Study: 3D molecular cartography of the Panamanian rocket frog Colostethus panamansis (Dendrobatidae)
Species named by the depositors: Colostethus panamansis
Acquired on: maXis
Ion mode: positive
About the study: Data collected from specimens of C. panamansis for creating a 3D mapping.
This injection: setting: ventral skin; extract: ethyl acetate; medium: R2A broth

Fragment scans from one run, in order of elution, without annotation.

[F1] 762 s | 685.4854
120.9657	0.543
132.9876	1.000
135.1140	0.448
251.1281	0.635
335.0378	0.409
496.2745	0.563
519.4067	0.401
553.3571	0.730
555.3411	0.575
682.2650	0.424

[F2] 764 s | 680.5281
439.2019	0.164
440.2133	0.157
495.2657	1.000
496.2704	0.288
551.3268	0.995
552.3280	0.428
607.3911	0.599
608.3920	0.305
663.4522	0.563
664.4664	0.361

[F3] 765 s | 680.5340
439.2074	0.276
495.2656	0.759
496.2760	0.172
551.3284	1.000
552.3319	0.334
607.3910	0.849
608.3940	0.392
609.3973	0.075
663.4550	0.355
664.4426	0.098

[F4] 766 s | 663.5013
383.1412	0.194
439.1978	0.295
495.2635	1.000
496.2677	0.408
523.4741	0.120
551.3336	0.432
552.3267	0.308
607.3918	0.283
661.4325	0.125
661.4880	0.119

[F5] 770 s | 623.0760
289.9481	0.102
393.9747	0.093
413.9800	0.099
415.9728	0.175
455.9917	0.125
475.9955	0.115
477.9940	0.229
540.0059	1.000
541.0181	0.145
558.0151	0.244

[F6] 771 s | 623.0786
289.9411	0.105
331.9482	0.163
413.9800	0.098
415.9802	0.125
455.9854	0.148
457.9820	0.111
477.9890	0.226
540.0043	1.000
541.0139	0.095
558.0161	0.308

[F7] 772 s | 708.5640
285.0085	0.446
301.0605	0.800
355.0638	0.550
357.0677	0.824
358.0702	0.909
360.0248	0.455
361.0256	0.671
432.0851	0.558
495.2724	0.505
551.3358	1.000

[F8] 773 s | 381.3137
112.0806	0.111
126.0933	0.122
157.1318	0.138
234.1102	0.171
263.1381	0.111
279.1676	0.117
291.1735	0.447
292.1782	0.131
322.2108	0.100
336.2289	1.000

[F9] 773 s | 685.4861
167.0786	0.522
176.0713	0.491
223.0705	0.955
253.1461	0.580
355.0612	0.634
359.0294	0.487
367.2085	0.509
566.3047	0.544
682.2791	1.000
683.4514	0.576

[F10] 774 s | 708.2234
223.0645	0.372
225.0629	0.364
301.0626	0.387
355.0693	0.500
356.0703	0.772
357.0699	1.000
358.0691	0.459
361.0298	0.342
373.0974	0.434
432.0908	0.316

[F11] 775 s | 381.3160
126.0908	0.189
180.1022	0.300
209.0795	0.221
225.1593	0.191
234.1134	0.467
235.1100	0.136
279.1690	0.221
291.1716	0.881
336.2290	1.000
337.2352	0.173

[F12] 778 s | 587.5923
163.0685	0.493
243.1527	0.453
344.1053	0.498
429.2825	0.422
467.2121	0.431
523.2945	0.431
529.4725	0.453
545.2112	0.436
585.4490	0.498
585.5414	1.000

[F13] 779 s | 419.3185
112.0781	0.110
132.9854	0.146
154.9675	0.114
242.9832	0.166
291.1702	0.225
336.2302	0.529
337.2319	0.131
381.2839	1.000
382.2815	0.244
383.2947	0.113

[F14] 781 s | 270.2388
126.0942	0.121
140.1063	0.131
144.0439	0.077
167.1148	0.275
168.1033	0.368
179.1156	0.103
207.1510	0.296
225.1596	1.000
226.1476	0.196
227.1423	0.055

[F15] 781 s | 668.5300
133.0863	0.493
186.1288	0.528
215.0319	0.383
221.1400	0.386
233.1705	1.000
249.1631	0.442
291.2137	0.935
563.3723	0.688
622.0258	0.439
665.4025	0.371

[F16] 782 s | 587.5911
111.0414	0.712
147.0014	0.773
172.9681	0.901
237.1077	0.954
316.9927	1.000
327.1384	0.765
396.9942	0.742
515.4464	0.727
545.2367	0.727
585.0593	0.757

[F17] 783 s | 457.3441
132.9878	0.924
205.0541	0.686
235.0922	0.616
315.1772	0.616
321.2290	0.679
341.2130	0.616
392.1244	0.641
399.3035	1.000
454.2940	0.616
455.3478	0.830

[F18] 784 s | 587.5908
132.9867	0.740
164.9334	0.775
175.0134	0.704
179.1080	1.000
337.1039	0.923
412.2711	0.930
507.1823	0.740
558.0239	0.902
585.3356	0.768
585.5165	0.718

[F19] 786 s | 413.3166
107.0856	0.514
121.0645	0.526
123.1170	0.526
154.0493	0.717
181.0372	0.601
183.0792	0.595
212.0302	0.509
237.1099	1.000
271.1219	0.509
353.2193	0.538

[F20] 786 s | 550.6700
132.9879	0.665
164.0812	0.606
181.0684	0.627
223.0606	0.564
229.0466	1.000
236.9521	0.548
242.9774	0.638
298.9423	0.527
305.1783	0.553
317.0036	0.627

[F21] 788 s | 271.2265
126.0927	0.063
140.1087	0.180
167.1188	0.169
168.1017	0.369
169.0874	0.078
179.1224	0.051
207.1514	0.122
225.1603	1.000
226.1427	0.219
226.1659	0.129

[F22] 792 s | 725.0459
117.0918	0.181
175.1337	0.121
200.1234	0.145
215.1600	0.090
218.1573	0.103
242.9859	0.228
261.1759	0.106
262.1742	0.128
685.4456	0.101
723.5435	1.000

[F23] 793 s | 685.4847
120.9643	0.582
229.1444	1.000
259.0526	0.582
311.2943	0.836
356.2126	0.550
359.0320	0.873
400.2116	0.545
427.1514	0.550
667.7855	0.593
683.2853	0.788

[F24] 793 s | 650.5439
181.1084	0.208
243.0023	0.212
267.1264	0.201
292.2296	0.567
338.9963	0.237
443.2049	0.175
462.3510	1.000
463.3643	0.413
530.1118	0.178
647.4526	0.207

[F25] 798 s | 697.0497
117.0880	0.382
167.0542	0.284
175.1323	1.000
233.1761	0.787
234.1787	0.309
242.9808	0.276
291.2196	0.304
311.2924	0.444
389.2538	0.278
683.5446	0.276

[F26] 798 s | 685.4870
133.0849	0.729
162.0517	0.692
281.0791	0.834
395.1762	1.000
418.2433	0.574
476.2893	0.649
552.3315	0.667
570.3099	0.611
624.3484	0.655
683.2905	0.605

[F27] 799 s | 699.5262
175.1314	1.000
299.0633	0.517
364.2952	0.586
389.2523	1.000
394.3000	0.487
476.2790	0.536
487.3422	0.528
637.2324	0.449
683.5618	0.681
697.3564	0.685

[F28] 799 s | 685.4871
120.9710	0.831
142.0893	0.879
149.0439	0.911
152.1450	1.000
283.2734	0.871
525.8358	0.903
553.3376	0.976
559.5294	0.823
625.3216	1.000
682.3971	0.976

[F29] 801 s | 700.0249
117.0892	0.629
144.0644	0.913
175.1351	0.934
186.1264	1.000
355.0682	0.490
371.1006	0.493
447.2949	0.554
545.3633	0.475
683.5860	0.507
697.3095	0.600

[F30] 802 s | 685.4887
145.0954	0.480
235.1344	0.453
355.0657	0.488
415.2677	0.437
440.2054	0.567
497.2735	1.000
552.3335	0.540
553.3327	0.500
609.3930	0.622
682.2781	0.433
